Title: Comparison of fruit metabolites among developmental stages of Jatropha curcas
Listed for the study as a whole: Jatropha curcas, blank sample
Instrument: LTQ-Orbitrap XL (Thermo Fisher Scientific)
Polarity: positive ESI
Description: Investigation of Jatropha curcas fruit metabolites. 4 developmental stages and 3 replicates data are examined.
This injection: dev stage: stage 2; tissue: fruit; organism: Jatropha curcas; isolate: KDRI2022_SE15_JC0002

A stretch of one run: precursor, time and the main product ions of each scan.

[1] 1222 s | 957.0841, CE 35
<peak_mz>477.0065 337.0356 459.0333 938.8803 449.0403 603.0185 494.9447 431.0554 478.0602 620.9909 303.1088 460.1129 940.0822 274.9630 318.9602 584.9833 921.0644 467.1838 403.0255 338.2124 603.9786 301.0865</peak_mz>
<abundance>1.00 0.56 0.48 0.37 0.33 0.24 0.19 0.16 0.15 0.15 0.12 0.10 0.10 0.10 0.08 0.06 0.05 0.05 0.05 0.05 0.04 0.04</abundance>

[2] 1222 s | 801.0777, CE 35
<peak_mz>337.0667 338.0718 339.0595 784.0745 275.0449 340.0365 276.0998 321.0374 319.0140 303.0605 304.1314 466.2039 322.1256 464.0443 247.1501 320.0051 465.1185 273.1395 259.0329 277.0828 245.0732 278.1018</peak_mz>
<abundance>1.00 0.71 0.34 0.32 0.29 0.24 0.17 0.16 0.16 0.15 0.15 0.10 0.09 0.09 0.08 0.08 0.07 0.07 0.07 0.06 0.06 0.05</abundance>

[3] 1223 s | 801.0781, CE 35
<peak_mz>337.0396 339.1081 275.0211 338.0132 319.0234 321.0233 303.1583 783.0502 463.0886 465.1232 246.9900 780.9211 445.0137 277.1342 273.0492 301.0665 245.1041 235.0801 762.8863 259.0702 765.0113 340.1739</peak_mz>
<abundance>1.00 0.21 0.16 0.14 0.11 0.10 0.09 0.08 0.06 0.05 0.05 0.05 0.05 0.04 0.04 0.04 0.03 0.03 0.03 0.03 0.03 0.03</abundance>

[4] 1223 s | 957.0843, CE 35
<peak_mz>476.9585 938.9183 337.0137 459.0209 449.0593 602.9659 494.9130 478.0394 431.1209 303.0992 275.0617 920.7961 460.0655 620.9915 319.0027 940.0881 338.1515 584.9986 463.0960 604.0626 273.0856 466.9318</peak_mz>
<abundance>1.00 0.47 0.40 0.39 0.28 0.23 0.18 0.17 0.15 0.12 0.10 0.10 0.09 0.09 0.08 0.07 0.06 0.05 0.05 0.04 0.04 0.04</abundance>

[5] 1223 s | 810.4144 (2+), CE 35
<peak_mz>736.5947 680.1100 1164.4797 737.5409 666.3100 1165.4800 787.8865 801.7006 681.1137 723.0606 1065.4551 722.3963 1222.4618 793.6198 788.8097 1221.4617 994.3585 1166.5260 1066.4526 802.4684 728.0353 308.2348</peak_mz>
<abundance>1.00 0.48 0.21 0.19 0.16 0.13 0.12 0.11 0.10 0.08 0.07 0.07 0.07 0.07 0.06 0.06 0.04 0.04 0.04 0.03 0.03 0.03</abundance>

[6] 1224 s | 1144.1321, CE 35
<peak_mz>956.9320 938.9650</peak_mz>
<abundance>1.00 0.04</abundance>

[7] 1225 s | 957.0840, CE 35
<peak_mz>477.0037 337.0110 938.9033 459.0049 448.9878 494.8881 603.0181 431.0131 478.0362 275.0855 303.0495 460.0040 940.0574 319.0531 621.0674 450.0834 466.9408 920.8575 604.1406 402.9232 444.9901 584.9125</peak_mz>
<abundance>1.00 0.47 0.39 0.37 0.26 0.19 0.15 0.14 0.14 0.11 0.10 0.09 0.08 0.07 0.07 0.06 0.06 0.05 0.05 0.05 0.05 0.04</abundance>

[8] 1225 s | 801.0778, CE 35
<peak_mz>337.0464 339.1189 275.0413 338.0392 319.0728 302.9880 782.8924 321.0696 463.0711 273.0840 465.0719 780.9010 277.1619 301.0387 247.0890 245.0803 762.8873 445.0458 235.1168 259.1467 291.1126 320.1808</peak_mz>
<abundance>1.00 0.20 0.14 0.13 0.11 0.09 0.09 0.07 0.07 0.06 0.05 0.05 0.04 0.04 0.04 0.03 0.03 0.03 0.03 0.03 0.03 0.03</abundance>

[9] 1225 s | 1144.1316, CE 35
<peak_mz>956.9197 957.9351 938.9148</peak_mz>
<abundance>1.00 0.08 0.04</abundance>

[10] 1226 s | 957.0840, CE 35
<peak_mz>476.9827 478.0222 337.0658 458.9686 449.0663 940.0640 460.0933 338.0909 450.1772 602.9866 431.0271 302.9091 604.0379 494.8600 921.8685 275.0921 938.8578 319.0642 495.9366 621.0686 622.1179 432.1288</peak_mz>
<abundance>1.00 0.63 0.51 0.40 0.30 0.28 0.24 0.22 0.19 0.16 0.15 0.14 0.13 0.11 0.11 0.09 0.09 0.08 0.08 0.08 0.08 0.07</abundance>

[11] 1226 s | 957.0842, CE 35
<peak_mz>476.9721 337.0570 938.8907 459.0009 449.0563 602.9730 494.9142 478.0355 431.0574 303.0016 275.1912 620.9916 319.1101 940.0708 920.9226 460.0616 463.0328 585.0297 938.2167 466.9740 450.0506 338.1656</peak_mz>
<abundance>1.00 0.43 0.36 0.35 0.32 0.17 0.17 0.16 0.13 0.12 0.10 0.09 0.09 0.06 0.06 0.05 0.05 0.05 0.05 0.05 0.05 0.04</abundance>

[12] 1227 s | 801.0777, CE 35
<peak_mz>337.0378 339.0540 275.0214 338.0377 318.9804 321.0184 303.0737 463.0489 780.9119 782.9512 273.0674 465.0389 782.2040 277.0356 445.0828 245.1284 301.1117 762.8734 247.1385 235.1236 257.0083 320.0486</peak_mz>
<abundance>1.00 0.17 0.15 0.12 0.12 0.09 0.07 0.07 0.06 0.05 0.04 0.04 0.04 0.04 0.04 0.04 0.04 0.03 0.03 0.03 0.03 0.03</abundance>

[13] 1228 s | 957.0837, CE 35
<peak_mz>477.0174 337.0550 938.9363 448.9950 459.0449 494.9600 478.0569 603.0221 302.9820 431.0267 275.0556 621.0782 920.9381 319.1464 467.0344 338.1326 460.1514 585.0379 450.1572 273.1303 403.0233 940.0093</peak_mz>
<abundance>1.00 0.39 0.37 0.34 0.31 0.16 0.15 0.14 0.10 0.10 0.09 0.07 0.06 0.06 0.05 0.05 0.05 0.05 0.05 0.04 0.04 0.03</abundance>

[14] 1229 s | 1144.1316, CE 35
<peak_mz>956.9226 938.8804</peak_mz>
<abundance>1.00 0.04</abundance>

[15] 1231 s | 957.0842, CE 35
<peak_mz>476.9833 336.9717 449.0209 459.1057 494.9327 938.9092 603.0485 275.0434 430.9826 621.0222 303.1508 920.8298 319.1208 467.1046 585.0633 301.0253 273.1300 420.9698 403.0828 445.0554 575.0353 556.9092</peak_mz>
<abundance>1.00 0.36 0.32 0.24 0.17 0.15 0.11 0.11 0.08 0.07 0.06 0.05 0.04 0.04 0.04 0.04 0.03 0.03 0.03 0.03 0.02 0.02</abundance>

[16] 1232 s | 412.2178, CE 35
<peak_mz>263.0614 294.8452 395.1557 258.8997 383.0937 365.1534 299.0465 245.1767 232.9960 394.3548 162.9451 276.8930 280.0070 227.1671 215.1624 145.0254 240.9453 139.0362 216.9970 367.2065 209.1324 197.0625</peak_mz>
<abundance>1.00 0.96 0.30 0.21 0.21 0.18 0.17 0.14 0.10 0.08 0.08 0.07 0.05 0.04 0.04 0.04 0.04 0.03 0.03 0.03 0.03 0.03</abundance>

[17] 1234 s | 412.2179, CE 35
<peak_mz>262.9303 294.8475 259.0971 245.1287 233.1274 162.9819 276.9628 227.1720 145.0483 209.1682 240.8830 216.9384 365.0768 403.2818 215.1707 139.0293 280.0969 299.1173 197.2324 343.9846 127.0417 389.2875</peak_mz>
<abundance>1.00 0.76 0.18 0.14 0.09 0.08 0.06 0.05 0.05 0.04 0.04 0.04 0.04 0.04 0.03 0.03 0.02 0.02 0.02 0.02 0.02 0.02</abundance>

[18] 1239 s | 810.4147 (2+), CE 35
<peak_mz>736.5735 680.0637 801.8076 1164.4011 666.1021 722.6579 1165.5023 802.5152 1221.4722 1065.3828 787.7473 788.5146 737.4669 793.9158 994.3591 1066.4448 1222.5005 793.1953 681.0179 727.8220 308.2596 439.1379</peak_mz>
<abundance>1.00 0.53 0.35 0.21 0.16 0.13 0.12 0.10 0.10 0.09 0.08 0.08 0.07 0.05 0.05 0.05 0.05 0.04 0.04 0.03 0.03 0.02</abundance>

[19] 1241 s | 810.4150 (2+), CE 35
<peak_mz>736.9960 736.2629 801.9307 679.8353 680.5406 1164.4631 788.0945 1165.4644 1065.3481 1221.5172 665.8282 723.0828 722.3675 1222.4951 666.5180 793.1823 1066.3469 994.5048 727.7984 1166.5049 1358.5355 308.1865</peak_mz>
<abundance>1.00 1.00 0.90 0.71 0.52 0.38 0.28 0.21 0.19 0.17 0.15 0.13 0.13 0.12 0.12 0.11 0.09 0.08 0.08 0.06 0.05 0.05</abundance>

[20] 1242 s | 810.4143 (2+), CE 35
<peak_mz>736.5925 680.0349 801.8139 1164.4614 666.1608 722.6447 1165.5134 1065.4559 787.7881 1221.4968 788.5347 802.4906 737.4608 1222.4889 680.9542 793.6337 994.3257 308.1583 1066.5183 1166.5791 995.3200 792.8661</peak_mz>
<abundance>1.00 0.58 0.34 0.24 0.16 0.13 0.13 0.10 0.09 0.09 0.09 0.08 0.08 0.06 0.05 0.05 0.04 0.04 0.03 0.03 0.03 0.03</abundance>

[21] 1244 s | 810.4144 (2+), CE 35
<peak_mz>736.4019 737.0650 679.8784 680.5345 1164.4368 788.0642 801.7180 666.0881 722.6370 1165.4478 1221.5139 1065.4485 793.1644 994.4202 1066.4622 1222.5481 727.7512 737.9940 789.0195 666.9666 1166.5614 308.2475</peak_mz>
<abundance>1.00 0.93 0.52 0.39 0.31 0.23 0.23 0.22 0.22 0.19 0.15 0.13 0.10 0.08 0.07 0.07 0.07 0.07 0.06 0.06 0.06 0.06</abundance>

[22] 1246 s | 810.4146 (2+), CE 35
<peak_mz>736.5797 680.0472 737.5114 1164.4741 801.8575 666.1198 788.0766 681.0723 722.6298 1165.5638 1065.3838 1221.4485 793.1541 1222.4746 994.4705 789.0508 667.0990 1066.4277 1166.5007 727.7372 723.5892 995.4778</peak_mz>
<abundance>1.00 0.49 0.22 0.19 0.17 0.16 0.15 0.13 0.13 0.11 0.09 0.08 0.06 0.06 0.05 0.04 0.04 0.04 0.04 0.03 0.03 0.03</abundance>

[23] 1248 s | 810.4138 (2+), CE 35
<peak_mz>736.5687 680.0505 1164.4536 737.5889 801.7147 666.0895 1165.4849 681.0251 788.5338 1065.4639 1221.4563 722.9276 722.3175 793.1705 994.4119 787.8672 793.9885 1222.5161 1066.5312 667.1081 723.6580 728.1929</peak_mz>
<abundance>1.00 0.54 0.20 0.18 0.14 0.13 0.12 0.11 0.10 0.08 0.07 0.07 0.07 0.06 0.05 0.05 0.05 0.05 0.05 0.04 0.03 0.03</abundance>

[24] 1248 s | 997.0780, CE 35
<peak_mz>438.9130 490.9913 383.0413 337.0402 484.9091 463.1104 467.0487 339.0978 499.0363 410.9562 978.9786 303.1400 516.9238 642.9606 456.8875 367.0750 394.9760 452.9446 481.0860 313.1393 473.1641 393.0046</peak_mz>
<abundance>1.00 0.92 0.81 0.50 0.46 0.45 0.35 0.32 0.31 0.26 0.25 0.22 0.19 0.16 0.16 0.16 0.15 0.15 0.15 0.12 0.11 0.11</abundance>

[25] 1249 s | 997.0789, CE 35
<peak_mz>438.9676 490.9666 383.0541 337.0336 463.0342 467.0028 484.9373 410.9472 339.0713 499.0182 452.9742 978.8365 491.9887 303.1422 643.0321 456.9964 516.9526 439.9418 367.0065 480.8997 384.1169 421.0429</peak_mz>
<abundance>1.00 0.82 0.72 0.50 0.40 0.39 0.38 0.32 0.28 0.28 0.23 0.21 0.20 0.20 0.18 0.16 0.15 0.15 0.14 0.13 0.11 0.10</abundance>

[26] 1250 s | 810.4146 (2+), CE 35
<peak_mz>736.5966 680.0505 802.0153 1164.4331 788.1160 722.6175 666.0499 1165.5210 737.4702 1221.4937 1065.4031 1222.5540 1066.5406 793.1667 681.0180 994.3298 727.8729 794.0489 1166.5400 456.2160 308.1598</peak_mz>
<abundance>1.00 0.56 0.44 0.20 0.16 0.15 0.14 0.13 0.10 0.07 0.07 0.06 0.05 0.05 0.05 0.04 0.04 0.03 0.03 0.03 0.02</abundance>

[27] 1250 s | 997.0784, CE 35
<peak_mz>438.9564 491.0470 383.1048 484.9732 466.9535 463.0779 336.9997 498.9750 339.0596 303.0638 410.9272 978.8760 456.9655 452.9706 517.0128 643.1256 367.0823 313.0443 480.9869 439.9711 384.0710 473.0694</peak_mz>
<abundance>1.00 0.95 0.81 0.47 0.46 0.44 0.43 0.33 0.30 0.28 0.26 0.23 0.20 0.19 0.19 0.17 0.15 0.14 0.14 0.14 0.14 0.13</abundance>

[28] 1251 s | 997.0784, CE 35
<peak_mz>438.9230 491.0703 383.0660 492.1335 337.0333 439.9471 463.0700 467.0733 384.0247 484.9764 979.9258 339.0526 410.9075 303.1574 516.9746 498.9928 338.0939 464.0668 486.0504 452.9835 367.0432 456.7335</peak_mz>
<abundance>1.00 0.97 0.75 0.59 0.52 0.50 0.41 0.36 0.35 0.33 0.32 0.29 0.29 0.27 0.26 0.25 0.24 0.20 0.19 0.18 0.17 0.15</abundance>

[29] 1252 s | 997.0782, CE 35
<peak_mz>438.9455 491.0254 383.0189 337.0424 463.0618 485.0506 466.9183 498.9577 411.0112 339.0940 303.0739 452.9581 516.9154 978.7664 492.1000 439.9908 456.9277 365.1264 642.9709 481.0913 367.1280 384.0440</peak_mz>
<abundance>1.00 0.97 0.71 0.47 0.45 0.41 0.40 0.32 0.30 0.28 0.23 0.22 0.21 0.20 0.19 0.18 0.16 0.15 0.14 0.14 0.14 0.13</abundance>

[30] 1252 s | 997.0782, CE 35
<peak_mz>438.9585 491.0981 383.0811 336.9951 484.9365 463.0743 466.8792 498.9333 303.0791 410.9826 516.9889 339.0770 492.0950 456.7667 440.0157 978.8558 452.9467 480.9683 384.0654 367.1191 643.0874 313.0739</peak_mz>
<abundance>1.00 0.96 0.79 0.53 0.51 0.49 0.43 0.32 0.30 0.29 0.29 0.28 0.23 0.22 0.21 0.21 0.21 0.18 0.17 0.17 0.16 0.15</abundance>
